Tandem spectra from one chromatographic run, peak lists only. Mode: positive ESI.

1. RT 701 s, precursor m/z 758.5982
195.0064 (31), 336.2227 (19), 498.3770 (17), 501.3519 (40), 577.5344 (19), 600.5003 (15), 606.4772 (14), 641.5144 (42), 650.4650 (17), 758.6000 (100)

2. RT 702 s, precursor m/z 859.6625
283.1556 (4), 505.3822 (2), 532.4182 (2), 577.4127 (4), 578.4157 (2), 603.4162 (4), 855.6306 (4), 856.6364 (8), 857.6451 (7), 859.6613 (100)

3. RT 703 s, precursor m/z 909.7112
304.1549 (6), 309.0959 (9), 366.1539 (14), 588.4681 (5), 639.4894 (6), 905.7007 (6), 905.7218 (7), 906.7175 (9), 907.6978 (100), 909.7119 (79)

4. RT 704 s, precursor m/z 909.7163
207.0430 (5), 390.1537 (5), 611.4579 (5), 639.5054 (5), 783.6100 (5), 895.0054 (5), 905.7233 (14), 906.7219 (11), 907.7006 (100), 909.7149 (62)

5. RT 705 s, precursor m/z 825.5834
246.1177 (10), 265.0692 (13), 267.0826 (18), 283.0811 (10), 286.1771 (10), 547.4775 (9), 599.5062 (9), 757.5928 (100), 758.5975 (72), 759.6101 (14)

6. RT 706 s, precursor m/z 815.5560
502.3510 (8), 531.3956 (9), 550.4052 (10), 551.5075 (11), 706.5219 (11), 757.5961 (100), 758.6001 (38), 759.6068 (20), 781.5663 (15), 813.6339 (25)

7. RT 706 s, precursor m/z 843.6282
267.1191 (11), 578.5613 (6), 783.6122 (38), 784.6188 (31), 785.6228 (6), 840.6086 (6), 840.6649 (6), 841.6230 (8), 841.9207 (7), 843.6260 (100)

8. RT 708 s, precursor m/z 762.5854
372.2445 (5), 418.2514 (4), 538.3298 (7), 606.4686 (4), 650.4607 (30), 651.4650 (10), 758.5889 (8), 759.5883 (11), 760.5681 (6), 762.5859 (100)

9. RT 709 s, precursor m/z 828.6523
221.0856 (17), 263.0940 (27), 267.0861 (60), 285.0971 (100), 286.1056 (23), 321.1916 (16), 774.5884 (20), 825.5355 (24), 825.6293 (17), 826.6240 (43)

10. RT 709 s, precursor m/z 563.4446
282.2827 (4), 309.2889 (7), 331.1326 (8), 389.2623 (6), 515.3201 (10), 560.5192 (6), 561.3317 (8), 561.3951 (5), 561.5177 (6), 563.4429 (100)

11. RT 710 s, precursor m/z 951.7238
407.2081 (6), 669.4838 (7), 785.5922 (5), 923.1383 (6), 947.7119 (14), 948.7115 (9), 948.7588 (6), 949.7053 (42), 949.8104 (6), 951.7233 (100)

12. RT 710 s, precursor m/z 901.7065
309.2780 (10), 589.4733 (9), 615.4930 (11), 631.4927 (9), 783.6143 (27), 784.6281 (11), 897.6718 (9), 898.7048 (9), 899.6909 (33), 901.7099 (100)

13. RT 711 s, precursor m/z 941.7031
701.4807 (57), 765.5251 (27), 835.6042 (49), 853.6239 (100), 854.6107 (45), 924.6978 (29), 937.7321 (37), 938.7254 (28), 939.7187 (69), 941.7045 (98)

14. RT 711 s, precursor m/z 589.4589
235.1207 (3), 303.8129 (3), 307.2015 (3), 327.3382 (3), 388.2005 (3), 475.4039 (4), 521.3792 (4), 578.5212 (3), 587.5411 (10), 589.4567 (100)

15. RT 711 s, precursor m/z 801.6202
197.0718 (11), 255.1140 (10), 477.2310 (12), 559.5071 (11), 579.3651 (11), 619.4588 (11), 798.6059 (14), 799.6042 (38), 800.0202 (12), 801.6260 (100)

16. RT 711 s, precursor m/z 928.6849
355.0835 (3), 362.1557 (4), 363.1675 (3), 673.5031 (4), 866.6590 (3), 868.6639 (3), 869.6542 (4), 925.7086 (45), 926.7111 (27), 928.6819 (100)

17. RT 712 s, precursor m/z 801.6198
197.0782 (29), 339.2795 (8), 353.1998 (9), 481.5081 (9), 577.5334 (9), 620.4642 (11), 742.5657 (8), 743.4768 (9), 799.6050 (37), 801.6162 (100)

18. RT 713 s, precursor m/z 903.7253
261.2218 (7), 263.2464 (6), 351.2086 (7), 589.4918 (10), 617.5134 (10), 645.4724 (8), 899.6948 (7), 900.6959 (27), 901.7009 (51), 903.7252 (100)

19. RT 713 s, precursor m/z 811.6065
529.3408 (18), 530.3774 (12), 531.3673 (14), 601.5144 (12), 745.5963 (19), 746.5985 (13), 750.6697 (12), 770.9703 (16), 809.6268 (20), 811.6121 (100)

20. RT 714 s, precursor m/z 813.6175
211.0999 (14), 551.4963 (10), 555.3569 (9), 695.6280 (10), 745.5278 (10), 745.5934 (35), 746.5991 (16), 810.6085 (9), 811.6199 (42), 813.6164 (100)

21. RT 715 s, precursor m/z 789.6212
506.3502 (11), 531.3557 (11), 532.3744 (13), 599.5073 (15), 703.5660 (11), 758.5876 (10), 785.5768 (22), 786.6201 (19), 787.6132 (25), 789.6202 (100)

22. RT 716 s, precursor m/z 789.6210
503.3359 (4), 513.3499 (5), 533.3917 (5), 616.4980 (4), 686.5381 (4), 702.4956 (9), 785.5943 (13), 786.5969 (12), 787.6072 (17), 789.6190 (100)

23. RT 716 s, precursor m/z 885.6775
283.1490 (8), 465.4123 (6), 523.4703 (7), 625.4359 (8), 745.5889 (10), 827.6390 (6), 881.6811 (24), 882.6881 (30), 883.6737 (39), 885.6764 (100)

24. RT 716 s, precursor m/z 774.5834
195.0010 (23), 225.1134 (13), 498.3827 (21), 685.4896 (20), 687.5145 (100), 688.5252 (45), 771.6139 (27), 772.6028 (16), 772.6281 (18), 774.5943 (55)

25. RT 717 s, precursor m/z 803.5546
489.3583 (6), 573.4904 (4), 619.4755 (4), 744.4681 (4), 745.5942 (100), 746.5971 (56), 747.5922 (12), 799.6115 (5), 800.6107 (10), 801.6245 (8)

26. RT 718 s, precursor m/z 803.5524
287.2163 (3), 489.3529 (4), 604.4548 (3), 743.4651 (3), 745.5920 (100), 746.5994 (43), 747.5984 (19), 799.5944 (5), 799.6398 (3), 801.6174 (15)

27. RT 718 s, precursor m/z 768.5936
467.3692 (26), 474.3778 (100), 475.3836 (27), 512.3553 (43), 515.3672 (28), 734.5939 (64), 735.5980 (52), 750.5897 (82), 751.5934 (39), 766.5884 (29)

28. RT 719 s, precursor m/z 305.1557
204.8522 (13), 227.0636 (8), 233.8800 (11), 245.1032 (10), 254.0409 (8), 266.1710 (8), 266.2213 (9), 272.1123 (7), 303.1340 (8), 305.1577 (100)

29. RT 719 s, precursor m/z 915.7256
417.1995 (5), 745.5892 (9), 746.5958 (4), 859.6548 (9), 860.6688 (5), 911.7092 (4), 911.7561 (5), 912.7023 (6), 913.6998 (7), 915.7258 (100)

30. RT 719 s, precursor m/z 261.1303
182.0471 (7), 188.1144 (5), 215.1520 (8), 217.1381 (10), 221.1493 (8), 261.1312 (100)

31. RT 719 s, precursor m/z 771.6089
195.0046 (6), 474.3762 (17), 512.3616 (7), 515.3730 (10), 577.5193 (10), 734.5936 (10), 735.5922 (11), 750.5825 (10), 751.5903 (15), 771.6097 (100)

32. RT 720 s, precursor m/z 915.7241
194.1202 (3), 367.2497 (8), 629.4823 (4), 745.5887 (6), 859.6799 (5), 911.6837 (5), 912.7056 (7), 912.7715 (3), 913.7110 (7), 915.7233 (100)

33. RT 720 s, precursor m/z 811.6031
209.0248 (4), 489.3560 (4), 527.3284 (4), 531.3714 (7), 532.3621 (4), 745.5895 (13), 746.6066 (20), 808.6252 (5), 808.7133 (5), 811.6011 (100)

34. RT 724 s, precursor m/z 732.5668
452.3437 (14), 454.3544 (8), 470.3461 (26), 472.3582 (23), 496.3734 (12), 498.3724 (17), 591.5331 (100), 592.5381 (31), 729.5416 (11), 730.5610 (32)

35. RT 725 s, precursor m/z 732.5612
353.3033 (5), 470.3456 (13), 480.3652 (4), 481.3773 (4), 498.3794 (9), 563.5073 (5), 589.5241 (6), 591.5344 (100), 592.5395 (29), 593.5299 (7)

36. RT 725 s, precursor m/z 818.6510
418.2568 (7), 533.3793 (6), 688.5068 (7), 706.5331 (15), 707.5251 (14), 762.5267 (7), 815.6294 (56), 816.5502 (10), 816.6371 (74), 818.6447 (100)

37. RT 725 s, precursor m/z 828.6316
279.1427 (11), 391.2796 (42), 392.2847 (19), 575.4200 (16), 611.4695 (9), 771.6177 (51), 772.6177 (32), 773.6193 (15), 825.6181 (10), 828.6329 (100)

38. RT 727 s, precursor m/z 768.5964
195.0014 (71), 474.3791 (78), 489.3539 (33), 512.3582 (28), 577.5153 (79), 680.5057 (28), 734.5921 (81), 735.6005 (32), 750.5895 (100), 766.5841 (29)

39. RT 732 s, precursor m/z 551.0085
343.8139 (52), 376.4640 (76), 385.4584 (54), 427.1158 (65), 449.6737 (65), 482.4922 (52), 489.9777 (67), 510.0099 (52), 537.4838 (57), 545.9678 (100)

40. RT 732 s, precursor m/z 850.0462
299.2628 (11), 452.6948 (4), 495.2498 (5), 575.5089 (7), 588.2296 (5), 600.8036 (4), 676.9939 (5), 808.0010 (100), 809.0027 (28), 810.0267 (4)

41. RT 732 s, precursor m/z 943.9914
261.2183 (13), 308.9365 (12), 313.2778 (15), 373.8672 (11), 563.5014 (21), 573.4805 (11), 603.5308 (11), 606.2662 (11), 936.0125 (13), 943.9984 (100)

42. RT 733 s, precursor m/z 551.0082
310.9866 (43), 314.2826 (43), 378.4622 (56), 442.0020 (56), 453.9884 (100), 454.9577 (54), 454.9834 (47), 480.9855 (65), 509.9379 (49), 545.9490 (62)

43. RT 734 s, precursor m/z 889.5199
182.9122 (16), 313.2778 (21), 325.2710 (23), 489.1913 (18), 515.1422 (17), 563.5065 (100), 564.5000 (44), 565.5164 (26), 577.5327 (17), 745.4581 (16)

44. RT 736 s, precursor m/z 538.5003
222.8649 (48), 316.0681 (43), 335.8134 (48), 386.4764 (50), 395.4860 (100), 433.2469 (43), 433.4781 (86), 447.2088 (52), 480.4813 (47), 480.9665 (50)

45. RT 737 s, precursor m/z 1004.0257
249.9020 (14), 437.2511 (16), 539.3176 (20), 598.4073 (14), 674.5027 (15), 751.4412 (15), 778.8660 (14), 943.9909 (100), 944.9930 (24), 959.0475 (16)

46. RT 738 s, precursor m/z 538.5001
214.9216 (58), 349.8355 (72), 356.0978 (45), 360.7697 (48), 368.9705 (100), 424.4716 (98), 433.7765 (74), 476.8010 (57), 480.4870 (92), 493.7625 (47)

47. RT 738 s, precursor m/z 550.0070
250.9388 (62), 359.9714 (73), 367.7703 (70), 375.7666 (58), 416.7523 (68), 441.4625 (93), 450.9892 (74), 464.2964 (57), 471.7894 (63), 545.9510 (100)

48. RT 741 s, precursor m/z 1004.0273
230.8869 (22), 278.9039 (15), 756.3975 (16), 774.7203 (20), 886.3141 (16), 922.0205 (14), 925.3221 (14), 943.9917 (100), 944.9868 (55), 980.0206 (13)

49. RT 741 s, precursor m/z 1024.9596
266.9089 (19), 922.0142 (27), 943.9978 (16), 983.9467 (29), 985.9430 (17), 1001.9406 (100), 1002.9451 (23), 1003.9475 (41), 1005.9613 (23), 1011.9279 (39)

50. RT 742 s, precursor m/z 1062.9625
855.2269 (24), 922.0279 (26), 939.4281 (20), 977.9846 (22), 995.9526 (25), 996.9459 (20), 1021.9312 (89), 1039.9283 (100), 1040.9430 (30), 1041.9387 (20)

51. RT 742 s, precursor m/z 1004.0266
453.7361 (12), 461.1666 (15), 657.7608 (14), 730.5203 (12), 871.5389 (13), 922.0018 (15), 922.8900 (12), 943.9910 (100), 944.9961 (38), 1001.9531 (18)

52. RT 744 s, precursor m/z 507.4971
250.9177 (32), 255.2256 (37), 353.9810 (32), 395.4774 (100), 407.7327 (38), 417.0472 (47), 419.2632 (33), 424.4857 (70), 434.0286 (32), 461.7178 (42)

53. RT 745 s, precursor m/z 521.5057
312.9558 (35), 395.4866 (47), 404.4946 (67), 424.4759 (100), 426.9530 (28), 442.4867 (32), 451.4836 (44), 461.7339 (30), 480.4976 (65), 498.4885 (27)

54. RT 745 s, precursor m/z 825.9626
423.8292 (11), 460.9335 (15), 580.7889 (14), 612.9193 (10), 632.8508 (13), 637.6440 (15), 660.5739 (16), 671.1673 (14), 690.6551 (10), 825.9689 (100)

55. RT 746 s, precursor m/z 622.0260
192.9472 (12), 252.8812 (10), 341.7643 (11), 393.3029 (11), 420.7227 (15), 442.8250 (11), 464.6916 (17), 520.6816 (12), 602.9663 (13), 622.0281 (100)

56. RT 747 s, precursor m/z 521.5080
308.8210 (34), 312.9631 (61), 395.4800 (42), 424.4666 (73), 424.9794 (60), 433.4775 (100), 442.4812 (72), 451.4908 (83), 462.9872 (35), 498.4893 (36)

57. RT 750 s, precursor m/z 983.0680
408.3499 (20), 414.4093 (16), 433.8912 (21), 742.8152 (23), 789.9831 (19), 834.3276 (17), 922.0016 (100), 923.0065 (37), 943.9812 (60), 951.4859 (18)

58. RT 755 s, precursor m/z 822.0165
246.9111 (15), 383.9557 (13), 387.9071 (13), 500.8035 (12), 504.8788 (12), 600.6016 (12), 600.7366 (14), 631.8463 (17), 693.9463 (12), 822.0148 (100)

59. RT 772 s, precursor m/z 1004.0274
340.9769 (12), 604.7845 (10), 683.1870 (11), 743.8444 (9), 776.3271 (11), 921.9931 (27), 943.9911 (100), 944.9863 (14), 945.0367 (17), 946.9898 (10)

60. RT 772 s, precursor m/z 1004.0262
436.8920 (12), 448.9661 (13), 454.4807 (12), 480.4764 (14), 767.6834 (12), 922.0013 (20), 927.6973 (14), 944.0010 (100), 944.9828 (27), 945.9863 (17)

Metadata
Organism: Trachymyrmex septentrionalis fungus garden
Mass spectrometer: maXis
Run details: material: fungus garden; extract: dichloromethane/methanol; method: C18 reversed phase, ESI, maXis Q-TOF
Dataset: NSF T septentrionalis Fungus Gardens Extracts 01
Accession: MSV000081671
